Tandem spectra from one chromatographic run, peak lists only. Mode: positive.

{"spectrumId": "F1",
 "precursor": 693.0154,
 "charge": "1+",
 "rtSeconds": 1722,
 "masses": [551.0820, 583.0380, 508.9720, 424.8070, 382.9230, 633.0170, 466.8361, 524.0750, 523.7101, 481.9041, 510.0140, 440.6920, 398.7270, 467.8191, 383.7371, 439.6750, 524.8750, 440.0790, 397.8120, 538.0070, 152.1260, 675.0670, 551.9880, 490.0730, 512.8470, 482.5461, 508.4920, 394.9140],
 "heights": [100, 42, 41, 32, 32, 31, 27, 26, 23, 22, 18, 18, 15, 12, 11, 11, 9, 9, 8, 8, 7, 7, 7, 6, 6, 6, 6, 5]}

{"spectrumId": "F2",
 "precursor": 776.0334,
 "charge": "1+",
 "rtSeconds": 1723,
 "masses": [315.3160, 316.3351, 183.9951, 468.8711, 578.8801, 511.0200, 384.7580, 510.6560, 426.7730, 716.0780, 514.9310, 542.8251, 314.0951, 605.8760, 356.8101, 564.8030, 526.8860, 385.2330, 716.5090, 315.7650, 483.5381, 184.9600, 553.0740, 354.8800, 551.8890, 537.8251, 483.9060, 513.9001],
 "heights": [100, 90, 26, 17, 12, 12, 11, 10, 10, 10, 10, 9, 9, 8, 7, 5, 5, 5, 5, 5, 4, 4, 4, 3, 3, 3, 3, 3]}

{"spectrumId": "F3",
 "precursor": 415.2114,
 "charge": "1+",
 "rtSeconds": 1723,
 "masses": [119.0191, 120.1230, 73.0100, 345.8700, 129.0300, 57.0181, 71.0810, 216.1430, 255.0621, 90.9820, 202.0771, 111.0301, 100.9981, 135.1610, 96.1180, 69.0331, 151.0470, 147.0561, 85.0831, 123.0850, 344.9331, 327.2180, 85.9781],
 "heights": [100, 54, 8, 7, 5, 5, 5, 4, 4, 4, 4, 4, 3, 3, 3, 3, 3, 3, 3, 3, 2, 2, 2]}

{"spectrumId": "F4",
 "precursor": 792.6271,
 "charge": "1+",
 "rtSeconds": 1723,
 "masses": [184.0350, 315.3711, 314.2690, 185.0461, 186.0730, 775.4060, 86.1111, 124.9910, 651.5790],
 "heights": [100, 22, 10, 10, 10, 7, 5, 2, 2]}

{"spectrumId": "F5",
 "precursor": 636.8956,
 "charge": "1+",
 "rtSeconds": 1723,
 "masses": [339.3190, 337.3820, 601.5670, 81.0800, 263.3011, 97.1360, 265.2971, 83.0701, 67.0311, 135.1581, 245.2901, 69.0411, 123.1370, 149.1300, 247.2950, 111.1450, 619.5870, 107.1121, 137.1351, 163.1420],
 "heights": [100, 85, 60, 7, 7, 5, 5, 5, 4, 4, 4, 4, 4, 3, 3, 2, 2, 2, 2, 2]}

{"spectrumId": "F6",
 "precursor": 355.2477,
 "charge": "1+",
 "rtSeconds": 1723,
 "masses": [285.0391, 73.0441, 91.0611, 249.2830, 56.9851, 268.9271, 267.1030, 95.1131, 109.1400, 149.1501, 165.0010, 151.0010, 277.1050, 81.0870, 85.0350, 221.1020, 175.1510, 71.0620, 203.1960, 295.1090, 123.0720, 111.0510, 83.0611, 127.1600, 231.1401, 147.1730, 196.9790, 137.0940],
 "heights": [100, 73, 67, 25, 19, 19, 16, 8, 8, 7, 6, 6, 6, 5, 5, 5, 5, 5, 5, 5, 5, 4, 4, 4, 4, 4, 4, 4]}

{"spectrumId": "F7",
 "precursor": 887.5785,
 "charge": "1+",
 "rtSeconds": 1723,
 "masses": [605.4280, 658.6550, 183.9870, 627.5541, 104.1290, 841.5510, 704.5820, 86.0771, 546.2090, 422.2491, 283.7460, 286.0961, 782.6660, 186.0371, 269.2220, 603.5000, 257.8911, 448.3260, 80.9571, 267.0121, 545.3411, 281.9770, 172.9980, 104.8690],
 "heights": [100, 22, 15, 11, 11, 9, 7, 6, 5, 4, 4, 4, 3, 3, 3, 3, 3, 2, 2, 2, 2, 2, 2, 2]}

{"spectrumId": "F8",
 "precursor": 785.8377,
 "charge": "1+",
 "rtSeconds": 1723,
 "masses": [262.3110, 99.8610, 584.5880, 767.7420, 182.8110, 99.0410, 708.6700, 185.9010, 602.6011, 144.0610, 114.1050, 143.0380, 118.1071, 264.2411, 364.1870, 236.2440, 110.9881, 141.0180, 115.1500],
 "heights": [100, 70, 68, 62, 47, 40, 18, 15, 13, 6, 5, 3, 3, 3, 3, 2, 2, 2, 2]}

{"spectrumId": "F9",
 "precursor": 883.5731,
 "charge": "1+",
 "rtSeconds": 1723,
 "masses": [184.0141, 283.9561, 104.0990, 618.6100, 865.7170, 642.4450, 847.7320, 85.9730, 260.8680, 619.0590, 788.3390, 569.1871, 281.9600, 583.3000, 700.4590, 602.3580, 682.9800, 124.9490, 659.3151, 582.2941, 110.9470, 584.5580, 255.2251, 806.6860, 780.5110, 243.1600, 346.4221, 308.2010],
 "heights": [100, 64, 37, 24, 22, 19, 15, 13, 13, 13, 11, 9, 8, 8, 7, 6, 6, 5, 5, 5, 5, 5, 5, 4, 4, 4, 4, 4]}

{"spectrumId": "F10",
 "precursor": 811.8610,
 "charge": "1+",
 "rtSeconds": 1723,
 "masses": [183.9300, 86.9020, 87.8710, 104.8880, 264.3120, 610.6431, 106.0260, 628.6080, 793.7581, 127.0780],
 "heights": [100, 52, 11, 10, 4, 3, 3, 3, 3, 2]}

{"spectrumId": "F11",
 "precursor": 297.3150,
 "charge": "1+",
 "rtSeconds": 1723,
 "masses": [227.0800, 225.0150, 54.9030, 57.0531, 81.0530, 73.0420, 283.0291, 69.0080, 97.1001, 82.9921, 71.0740, 91.0640, 95.1031, 133.0930, 84.9950, 92.9970, 139.1590, 281.2260, 74.9600, 229.0160, 226.2230, 135.0240, 111.1451, 123.1660, 108.9660, 149.1870, 280.8640, 266.8580],
 "heights": [100, 42, 38, 34, 31, 28, 26, 24, 23, 20, 19, 18, 15, 15, 13, 13, 12, 12, 11, 11, 11, 10, 10, 8, 8, 8, 8, 7]}

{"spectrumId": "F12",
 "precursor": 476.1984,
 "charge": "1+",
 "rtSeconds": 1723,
 "masses": [141.9880, 223.0521, 372.0920, 227.0790, 241.1190, 225.0170, 299.9141, 223.9870, 239.1060, 149.0221, 222.0401, 301.8930, 334.6770, 166.9290, 301.0630, 151.0121, 297.1870, 298.1230, 94.9810, 283.1021, 240.2421, 225.9330, 226.2540, 356.0730, 73.0640, 221.1850, 202.0280, 370.9790],
 "heights": [100, 64, 57, 55, 53, 45, 43, 43, 40, 38, 36, 35, 31, 28, 27, 24, 24, 23, 22, 22, 20, 19, 18, 18, 18, 18, 17, 17]}

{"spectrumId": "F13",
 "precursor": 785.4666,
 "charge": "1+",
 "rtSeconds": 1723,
 "masses": [184.0020, 262.2520, 767.7170, 584.5961, 98.8970],
 "heights": [100, 8, 6, 6, 2]}

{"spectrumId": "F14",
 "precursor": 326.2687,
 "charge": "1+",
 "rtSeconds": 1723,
 "masses": [58.9891, 241.9300, 56.9990, 182.9951, 88.0120, 89.0550, 71.0330, 117.0951, 308.1181, 224.0881, 164.9051, 85.0550, 135.1671, 147.0160, 178.1181, 123.1420, 73.0171, 309.0790, 233.2890, 99.0631, 266.1890, 61.9990, 151.1330, 184.9960, 298.3410, 280.2200, 265.1280, 165.9981],
 "heights": [100, 96, 53, 49, 46, 27, 25, 15, 13, 13, 12, 12, 12, 9, 9, 8, 8, 8, 8, 8, 7, 7, 7, 7, 7, 7, 5, 5]}

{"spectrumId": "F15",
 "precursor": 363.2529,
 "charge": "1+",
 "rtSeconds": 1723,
 "masses": [148.9841, 56.9930, 251.0101, 71.0590, 81.0480, 307.0750, 88.9630, 335.1731, 109.0440, 135.1150, 99.0310],
 "heights": [100, 36, 14, 4, 3, 3, 3, 3, 2, 2, 2]}

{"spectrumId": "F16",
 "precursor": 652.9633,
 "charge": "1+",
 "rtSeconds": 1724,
 "masses": [555.0151, 512.8420, 527.8621, 470.8660, 428.9770, 586.8660, 516.8481, 582.3240, 485.9791, 638.2811, 386.8170, 401.4160, 526.1970, 513.3400, 485.1650, 502.0061, 334.7730, 485.5020, 555.3950, 185.1600, 401.8330, 636.9320, 454.0181, 531.1490, 526.8790, 386.1810, 521.0540, 560.0150],
 "heights": [100, 90, 62, 48, 38, 31, 28, 27, 25, 25, 23, 20, 17, 16, 16, 16, 14, 13, 13, 12, 12, 10, 10, 9, 9, 9, 9, 9]}

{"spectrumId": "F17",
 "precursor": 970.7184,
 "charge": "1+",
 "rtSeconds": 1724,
 "masses": [264.2331, 184.0610, 628.7341, 185.0741, 262.2180, 610.7750, 610.4650, 282.3300, 185.9660, 252.1850, 612.6880, 787.6700, 104.1131, 598.7390, 105.0661, 124.9760, 198.0780, 513.5621],
 "heights": [100, 71, 33, 24, 21, 11, 11, 8, 7, 6, 5, 5, 5, 4, 3, 3, 2, 2]}

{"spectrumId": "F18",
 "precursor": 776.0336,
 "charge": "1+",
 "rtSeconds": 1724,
 "masses": [315.3061, 314.3760, 184.0780],
 "heights": [100, 54, 10]}

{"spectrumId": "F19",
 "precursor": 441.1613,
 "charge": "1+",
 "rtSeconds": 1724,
 "masses": [98.9680, 352.1251, 158.9910, 381.3151, 356.7320, 385.1801, 181.0380, 327.9970, 329.0201, 153.1400, 265.1670, 95.0720, 121.0510, 341.2510, 56.8991, 398.7050, 83.0491, 384.2561, 97.0061, 370.9390, 315.2220, 198.9690, 109.0220, 171.1580, 81.0501, 184.1641, 127.0280, 123.0911],
 "heights": [100, 31, 21, 20, 13, 11, 11, 10, 10, 9, 8, 7, 7, 6, 5, 5, 5, 5, 4, 4, 4, 4, 4, 4, 3, 3, 3, 3]}

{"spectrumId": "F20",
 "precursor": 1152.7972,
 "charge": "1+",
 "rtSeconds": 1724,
 "masses": [648.6921, 264.2910, 630.7211, 666.5650, 300.1991, 666.9001, 265.0731, 318.2850, 282.1510, 811.0710, 649.0820, 648.3450, 625.5320, 408.2551, 699.3960, 554.9380, 624.6050, 309.0630],
 "heights": [100, 27, 23, 22, 14, 13, 10, 10, 9, 6, 5, 5, 5, 5, 5, 4, 3, 2]}

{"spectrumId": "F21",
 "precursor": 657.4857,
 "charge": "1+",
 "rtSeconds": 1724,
 "masses": [639.3340, 70.9471, 601.4520, 398.1820, 529.4500, 311.2710, 383.1860, 441.3450, 82.9861, 265.0930, 639.7081, 475.2810, 123.0580, 96.9580, 268.1461, 537.3490, 168.2041, 120.0170, 532.0480, 615.5340, 133.0891, 412.2851, 161.2110, 384.1940, 494.8980, 426.8000, 325.2000, 328.1380],
 "heights": [100, 68, 62, 62, 57, 56, 55, 52, 48, 47, 46, 45, 44, 43, 42, 42, 42, 41, 41, 40, 38, 38, 36, 36, 35, 35, 34, 33]}

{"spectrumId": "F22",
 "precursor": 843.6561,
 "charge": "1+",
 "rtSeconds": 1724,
 "masses": [184.0560, 184.9870, 186.0521, 607.5270, 86.1230, 660.5630, 607.2160, 548.3620, 104.0770, 606.3080, 784.6890, 186.9951, 125.0061],
 "heights": [100, 22, 14, 11, 9, 9, 8, 4, 3, 3, 2, 2, 2]}

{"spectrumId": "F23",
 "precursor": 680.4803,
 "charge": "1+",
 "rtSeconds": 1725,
 "masses": [223.0300, 609.3520, 299.0760, 278.9900, 279.2921, 224.9620, 264.1880, 166.8941, 369.0950, 665.4420, 497.2501, 553.5220, 552.2260, 183.9490, 148.9790, 295.0651, 239.0441, 496.2231, 628.5350, 553.1320, 558.5530, 355.1810, 280.8070],
 "heights": [100, 20, 19, 15, 13, 12, 11, 11, 9, 8, 7, 7, 7, 5, 4, 4, 4, 4, 3, 3, 3, 2, 2]}

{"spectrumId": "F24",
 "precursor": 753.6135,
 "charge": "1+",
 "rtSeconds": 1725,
 "masses": [184.0081, 185.0101, 186.0741, 570.5900, 86.0731],
 "heights": [100, 29, 11, 7, 4]}

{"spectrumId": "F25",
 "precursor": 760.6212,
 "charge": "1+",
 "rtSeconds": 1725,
 "masses": [183.9360, 186.0320],
 "heights": [100, 5]}

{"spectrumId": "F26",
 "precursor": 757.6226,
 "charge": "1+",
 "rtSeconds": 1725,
 "masses": [183.9830, 496.3680],
 "heights": [100, 2]}

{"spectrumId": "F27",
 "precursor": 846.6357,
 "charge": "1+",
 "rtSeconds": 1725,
 "masses": [184.1261, 787.6201, 663.6290, 86.1060, 146.9500, 185.0550, 641.4720, 124.9750],
 "heights": [100, 18, 11, 7, 4, 3, 3, 2]}

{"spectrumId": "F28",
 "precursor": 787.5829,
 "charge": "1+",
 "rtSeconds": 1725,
 "masses": [185.0230, 183.9860, 185.8961],
 "heights": [100, 96, 38]}

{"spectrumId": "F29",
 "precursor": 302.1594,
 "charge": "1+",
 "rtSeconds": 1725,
 "masses": [99.0551, 162.9800, 54.9650, 141.0160, 212.9380, 102.1411, 56.9650, 123.1440, 109.0840, 284.0140, 213.2730, 95.0361, 202.0860, 70.9990, 67.0840, 151.0791, 112.9181, 107.0770, 84.9990, 93.0840, 133.0451, 267.1431, 200.1611],
 "heights": [100, 10, 10, 10, 8, 8, 7, 5, 5, 4, 4, 4, 3, 3, 3, 3, 3, 3, 2, 2, 2, 2, 2]}

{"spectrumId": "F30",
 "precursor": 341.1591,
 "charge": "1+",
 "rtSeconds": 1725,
 "masses": [99.0281, 73.0061, 91.1190, 324.9440, 55.0331, 70.9871, 69.0360, 57.0070, 85.1030, 109.0110, 95.0240, 97.0690, 83.1191, 74.9580, 299.1250, 285.3391, 123.1260, 121.0870, 66.9680, 323.1490, 137.0710, 151.0830, 111.0410, 149.0680, 225.0341, 326.1001, 133.0940, 125.1521],
 "heights": [100, 96, 82, 27, 18, 12, 11, 10, 8, 8, 7, 7, 7, 6, 5, 5, 5, 4, 4, 4, 3, 3, 3, 3, 3, 3, 3, 2]}

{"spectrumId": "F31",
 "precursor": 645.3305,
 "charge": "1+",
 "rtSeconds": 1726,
 "masses": [627.4230, 545.2911, 159.1370, 407.0880, 463.1550, 183.9900, 322.8530, 405.1490, 339.0620, 73.0150, 80.9170, 90.9590, 74.9890, 77.1060, 93.0370, 489.2820, 465.2950, 337.1360, 561.4240, 303.1960, 265.2380, 626.9280, 255.0561, 336.7581, 324.9980, 421.0570, 383.0520, 385.1610],
 "heights": [100, 85, 38, 32, 22, 14, 12, 11, 11, 11, 11, 9, 8, 8, 7, 7, 7, 7, 6, 6, 5, 5, 5, 5, 4, 4, 4, 4]}

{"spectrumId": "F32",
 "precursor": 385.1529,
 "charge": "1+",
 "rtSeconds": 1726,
 "masses": [226.9520, 225.0290, 223.0990, 241.0290, 149.0650, 226.0960, 239.1140, 221.0151, 301.0280, 90.9960, 297.1430, 72.9141, 167.0981, 298.1261, 151.0330, 99.0311, 229.0310, 331.0790, 298.9480, 358.8530, 240.0560, 147.0391, 283.0460, 282.7360, 73.9450, 358.4080, 299.3070, 315.2610],
 "heights": [100, 86, 53, 51, 46, 46, 42, 40, 37, 34, 30, 26, 26, 22, 19, 18, 14, 13, 13, 12, 11, 10, 10, 10, 10, 9, 8, 8]}

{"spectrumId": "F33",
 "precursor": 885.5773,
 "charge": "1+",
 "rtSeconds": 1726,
 "masses": [184.0521, 283.9481, 585.5811, 86.0710, 703.5311, 267.9651, 681.4830, 827.5820, 603.4651, 282.0940, 284.9740, 147.0020, 773.3190, 504.4670, 266.9240, 850.6820, 621.4320, 703.9560, 285.9220, 728.1400, 602.5171, 262.1790, 339.2670, 283.0080, 447.2810, 528.4000, 319.6880, 534.5420],
 "heights": [100, 79, 46, 40, 37, 32, 26, 23, 19, 18, 18, 18, 16, 16, 16, 15, 14, 14, 14, 11, 11, 11, 11, 10, 9, 9, 9, 9]}

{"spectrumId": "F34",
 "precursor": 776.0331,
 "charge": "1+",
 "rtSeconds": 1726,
 "masses": [184.1160, 761.2921, 359.1650, 185.1141, 718.0500, 544.8620, 429.0701, 470.8590, 580.8860, 485.8360, 147.0890, 513.1340, 443.6770, 516.9270, 356.3421, 420.4480, 654.5560, 607.9821, 131.0690, 566.9190, 554.8290, 141.9801, 185.9220, 512.7401, 85.9451, 544.0770, 123.0181, 386.8911],
 "heights": [100, 22, 12, 11, 10, 10, 9, 9, 9, 8, 8, 7, 7, 7, 7, 7, 6, 6, 6, 5, 5, 4, 4, 4, 4, 4, 4, 4]}

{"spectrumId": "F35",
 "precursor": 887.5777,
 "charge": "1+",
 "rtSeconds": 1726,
 "masses": [606.3830, 547.3150, 184.0201, 842.5640, 605.5370, 605.2280, 284.0540, 104.0730, 604.7910, 604.3511, 268.1110, 659.4901, 628.6340, 641.5070, 783.5580, 269.1490, 545.2241, 259.0861, 419.3391, 216.1921, 346.3800, 423.4800, 225.2680, 584.9130, 341.3741],
 "heights": [100, 26, 23, 15, 14, 10, 8, 7, 6, 5, 5, 5, 4, 4, 4, 3, 3, 3, 2, 2, 2, 2, 2, 2, 2]}

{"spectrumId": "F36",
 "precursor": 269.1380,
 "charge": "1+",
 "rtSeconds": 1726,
 "masses": [98.9290, 57.0061, 99.9601, 54.9260, 71.0120, 158.1010, 200.0820, 68.9700, 227.9381, 210.1200, 83.0501, 98.1031, 253.0530, 103.0140, 136.9171, 109.0841, 85.1070, 87.9650, 45.9231, 214.0870, 109.9590, 224.1290, 252.0350, 123.0701, 211.0020, 121.1120, 67.0280, 83.8841],
 "heights": [100, 77, 64, 47, 43, 32, 19, 19, 18, 16, 14, 14, 14, 14, 13, 12, 12, 12, 12, 10, 10, 10, 10, 10, 9, 8, 7, 7]}

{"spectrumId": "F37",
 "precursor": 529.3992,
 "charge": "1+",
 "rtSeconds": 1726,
 "masses": [184.1451, 104.1421, 511.4390, 102.0490, 86.0631, 258.0821],
 "heights": [100, 71, 18, 6, 6, 2]}

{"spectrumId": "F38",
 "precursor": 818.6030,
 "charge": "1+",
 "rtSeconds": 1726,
 "masses": [184.0820, 759.6130, 185.1030, 86.0771, 635.5680, 186.0891, 187.0950, 146.8860, 124.9210],
 "heights": [100, 16, 11, 9, 9, 8, 2, 2, 2]}

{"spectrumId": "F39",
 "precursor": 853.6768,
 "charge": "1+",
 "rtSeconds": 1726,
 "masses": [184.0811, 185.1070, 185.9621, 86.0960, 794.5411, 186.9900, 124.9520, 794.8910],
 "heights": [100, 25, 13, 9, 5, 4, 2, 2]}

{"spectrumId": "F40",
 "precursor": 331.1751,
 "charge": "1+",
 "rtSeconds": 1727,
 "masses": [98.9861, 107.9740, 313.2430, 90.9950, 148.9071, 81.0321, 117.0811, 95.0251, 71.0280, 228.9921, 271.0800, 69.0130, 177.1300, 57.0581, 137.1650, 121.0981, 174.9341, 100.9570, 289.0770, 187.1591, 139.0791, 257.3121, 285.2250, 83.0170, 91.9901, 238.0381, 84.9580, 72.9130],
 "heights": [100, 15, 14, 13, 12, 10, 10, 9, 9, 8, 7, 6, 6, 6, 6, 6, 6, 5, 5, 5, 5, 5, 4, 4, 4, 4, 4, 4]}

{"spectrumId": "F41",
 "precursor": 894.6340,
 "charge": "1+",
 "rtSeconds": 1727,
 "masses": [711.6700, 835.5681, 183.9640, 146.9361, 616.5720, 809.6321, 86.0770, 316.3000, 836.0370, 604.6560, 750.5680, 264.1300, 285.0930, 467.0680, 512.0710, 454.3631, 563.2980, 386.3051, 242.8131, 808.5710, 593.6210, 771.0480, 829.2610, 384.9810, 807.7840, 574.4191, 773.0050, 626.6210],
 "heights": [100, 95, 88, 71, 44, 42, 40, 32, 27, 26, 25, 20, 20, 18, 14, 14, 13, 12, 12, 11, 11, 11, 11, 11, 10, 10, 10, 10]}

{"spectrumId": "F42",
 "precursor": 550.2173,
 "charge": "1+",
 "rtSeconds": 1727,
 "masses": [384.7000, 426.7650, 468.8191, 497.4070, 240.0471, 241.0930, 239.0540, 510.9300, 222.9570, 357.0070, 224.0650, 440.1350, 222.1230, 356.0561, 221.1461, 227.0800, 496.2200, 226.0630, 296.0760, 440.9970, 149.0380, 370.9271, 298.9010, 298.1520, 225.0600, 300.9611, 385.3170, 242.0810],
 "heights": [100, 66, 32, 26, 20, 19, 18, 16, 15, 13, 13, 13, 12, 11, 11, 10, 9, 8, 8, 8, 8, 7, 7, 7, 6, 6, 6, 6]}

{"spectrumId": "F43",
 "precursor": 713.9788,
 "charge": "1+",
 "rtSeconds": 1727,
 "masses": [510.8900, 384.7190, 468.8440, 578.9080, 483.8160, 441.7841, 399.7110, 542.9000, 514.6610, 606.0560, 564.8561, 515.0161, 426.9560, 400.8030, 425.8201, 441.4390, 563.9850, 592.1420, 516.1240, 564.3051, 442.9311, 495.7740, 536.8671, 357.0140, 440.9060, 427.2820, 184.1290, 455.9641],
 "heights": [100, 96, 77, 52, 50, 43, 43, 41, 31, 31, 30, 29, 27, 23, 19, 16, 14, 13, 13, 13, 13, 12, 11, 11, 11, 10, 9, 9]}

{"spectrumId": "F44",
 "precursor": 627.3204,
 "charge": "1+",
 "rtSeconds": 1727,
 "masses": [341.3451, 545.2990, 159.0701, 95.0550, 515.4110, 81.0130, 227.0750, 90.9950, 407.1400, 239.1280, 339.0781, 93.0721, 463.0421, 240.0180, 72.9950, 225.0920, 323.0760, 222.1261, 241.0170, 70.9751, 67.0511, 571.5530, 221.2720, 109.1100, 97.1120, 297.1891, 79.0311, 298.0520],
 "heights": [100, 52, 33, 31, 30, 26, 25, 25, 23, 20, 20, 18, 17, 17, 16, 16, 16, 15, 15, 15, 14, 14, 13, 13, 12, 12, 12, 12]}

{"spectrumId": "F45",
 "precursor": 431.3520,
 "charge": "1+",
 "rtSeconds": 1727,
 "masses": [360.9670, 167.0740, 151.0920, 72.9550, 193.1620, 221.0661, 165.0670, 91.0301, 149.1061, 69.0240, 166.0981, 56.9700, 413.2860, 133.0580, 81.0570, 123.1581, 95.0731, 207.1051, 177.1020, 358.8730, 217.0650, 342.9810, 174.9890, 179.1441, 82.9430, 203.1350, 97.0680, 71.0200],
 "heights": [100, 95, 23, 21, 21, 20, 19, 16, 15, 15, 14, 14, 14, 13, 12, 12, 11, 11, 11, 11, 11, 10, 10, 10, 10, 9, 9, 8]}

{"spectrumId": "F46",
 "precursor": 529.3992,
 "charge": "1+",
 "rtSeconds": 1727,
 "masses": [184.0491, 104.1100, 105.1411, 185.0040, 512.3701, 264.1920, 236.2531, 369.2851, 86.0311, 347.2990, 102.1310, 245.2680, 103.0671, 313.2880, 418.1541, 60.0531, 124.9560],
 "heights": [100, 70, 24, 24, 20, 18, 14, 10, 5, 4, 3, 3, 3, 3, 3, 2, 2]}

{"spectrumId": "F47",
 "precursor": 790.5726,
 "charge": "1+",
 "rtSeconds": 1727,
 "masses": [184.0690, 185.0250, 186.0381, 86.1021],
 "heights": [100, 27, 11, 4]}

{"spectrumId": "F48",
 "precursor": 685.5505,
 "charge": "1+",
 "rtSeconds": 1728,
 "masses": [570.6251, 538.5291, 412.4100, 426.3920, 184.0621, 225.0220, 425.4720, 411.3271, 360.0340, 537.4860, 223.0841, 224.0710, 358.9910, 397.2491, 430.0581, 66.8990, 355.1481, 440.4751, 279.2010, 537.8940, 299.0410, 356.1521, 202.1231, 300.8380, 370.1761, 341.2510, 226.0000, 149.0840],
 "heights": [100, 34, 20, 16, 15, 13, 11, 11, 8, 8, 7, 7, 7, 6, 6, 5, 5, 4, 4, 4, 4, 4, 3, 3, 3, 3, 3, 3]}

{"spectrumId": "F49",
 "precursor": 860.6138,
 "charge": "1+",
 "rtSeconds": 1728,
 "masses": [677.5961, 184.0300, 801.6840, 147.0410, 655.5950, 86.0450, 314.3590, 87.0010, 267.9720, 676.6430, 678.1550, 785.5110, 185.0700, 502.2420, 81.0361, 102.0710],
 "heights": [100, 78, 47, 18, 17, 16, 9, 7, 3, 3, 3, 3, 2, 2, 2, 2]}

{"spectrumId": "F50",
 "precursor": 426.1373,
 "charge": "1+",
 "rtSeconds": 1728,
 "masses": [355.7160, 228.9330, 270.9531, 349.0740, 70.9850, 357.8270, 56.9860, 85.0800, 384.0150, 408.6841, 202.2271, 88.0771, 211.9320, 69.1010, 383.7090, 366.3481, 138.0920, 98.9381, 94.9960, 306.9891, 80.9361, 102.1131, 373.1111, 83.0360, 69.9560, 132.9940, 314.2111, 276.2610],
 "heights": [100, 60, 43, 23, 21, 13, 12, 11, 10, 9, 9, 8, 7, 7, 7, 7, 7, 6, 6, 6, 6, 5, 5, 5, 5, 4, 4, 4]}

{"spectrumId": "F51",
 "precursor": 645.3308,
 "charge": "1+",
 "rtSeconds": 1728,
 "masses": [546.2730, 628.3900, 159.1230, 407.1050, 408.2120, 160.0790, 80.9751, 73.0051, 545.1610, 340.0920, 326.0690, 323.9620, 339.0410, 406.0760, 463.9880, 464.3970, 184.0090, 384.1121, 227.1900, 468.1841, 311.3421, 92.9980, 264.0990, 466.1110, 545.5700, 324.9471, 490.2900, 253.2821],
 "heights": [100, 87, 27, 18, 13, 12, 12, 10, 10, 9, 8, 8, 6, 6, 6, 6, 6, 5, 5, 5, 5, 5, 4, 4, 4, 4, 4, 4]}

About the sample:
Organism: Homo sapiens
Instrument: Orbitrap Eclipse
Method: MS/MS in quadrupole linear ion trap
Material: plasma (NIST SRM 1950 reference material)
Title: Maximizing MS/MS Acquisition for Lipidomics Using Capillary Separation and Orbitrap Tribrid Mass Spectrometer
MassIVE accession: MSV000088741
